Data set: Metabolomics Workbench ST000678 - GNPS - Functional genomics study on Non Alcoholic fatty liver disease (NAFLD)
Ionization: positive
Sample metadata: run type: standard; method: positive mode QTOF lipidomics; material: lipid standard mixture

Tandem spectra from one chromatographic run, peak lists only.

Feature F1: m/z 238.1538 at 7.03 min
79.057,0.027
84.079,0.134
87.047,0.029
98.975,0.053
112.056,0.024
121.067,0.034
127.085,0.026
151.118,0.028
154.066,0.048
154.100,0.029
157.087,0.038
165.093,0.099
165.124,0.039
179.082,0.041
179.113,0.021
179.146,0.031
193.150,0.011
193.162,0.064
196.104,0.075
196.140,0.097
196.150,0.021
203.088,0.076
203.123,0.011
203.136,0.022
221.135,0.034
221.150,0.154
221.162,0.029
238.156,1.000

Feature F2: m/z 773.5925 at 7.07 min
184.073,0.127
492.346,0.021
579.527,0.029
601.514,0.061
725.506,0.114
762.600,1.000
773.589,0.183

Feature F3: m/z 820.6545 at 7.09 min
184.073,0.102
762.598,1.000
820.653,0.228

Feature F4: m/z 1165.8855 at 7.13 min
574.518,0.271
601.508,0.042
601.538,0.024
612.599,0.029
613.610,0.019
614.449,0.064
725.497,0.048
725.522,0.064
784.584,0.922
785.579,0.390
785.618,0.068
884.691,0.052
1126.034,0.045
1126.079,0.054
1130.101,0.019
1165.880,1.000

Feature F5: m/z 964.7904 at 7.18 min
413.265,0.163
574.515,1.000
964.792,0.605

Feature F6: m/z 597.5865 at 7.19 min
252.276,0.053
264.269,0.289
264.305,0.023
265.268,0.058
282.280,0.166
504.509,0.043
534.445,0.022
534.472,0.055
534.524,1.000
535.500,0.022
535.526,0.166
552.513,0.165
552.539,0.281
552.566,0.067
553.547,0.045
562.444,0.068
580.483,0.023
597.578,0.092

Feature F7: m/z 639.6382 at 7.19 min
88.114,0.276
264.267,0.061
516.518,0.013
534.526,0.203
552.525,0.060
552.556,0.013
637.602,0.007
639.638,1.000

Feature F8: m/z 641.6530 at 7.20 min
59.060,0.030
88.113,0.286
89.116,0.062
89.124,0.037
264.269,0.321
265.274,0.350
282.276,0.177
517.502,0.090
517.526,0.299
534.532,0.238
534.551,0.091
535.495,0.122
535.524,1.000
535.546,0.142
535.559,0.183
536.519,0.051
536.541,0.234
552.528,0.216
553.525,0.341
553.552,0.093
553.584,0.155
554.546,0.186
624.448,0.132
639.590,0.033

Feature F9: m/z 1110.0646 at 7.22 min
558.541,0.494
579.509,0.024
601.519,0.010
699.516,0.021
742.536,0.393
851.452,0.032
1104.423,0.014
1110.069,1.000

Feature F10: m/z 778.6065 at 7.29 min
59.064,0.015
579.532,0.415
720.545,0.266
743.640,0.018
778.604,1.000

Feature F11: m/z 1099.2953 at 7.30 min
579.533,0.423
720.542,0.106
720.575,0.063
1069.562,0.042
1099.289,1.000

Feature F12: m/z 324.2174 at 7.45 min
149.022,0.524
205.085,0.274
240.144,0.044
279.086,0.023
279.162,0.666
289.200,0.048
289.217,0.060
307.164,0.074
307.233,0.037
324.221,1.000
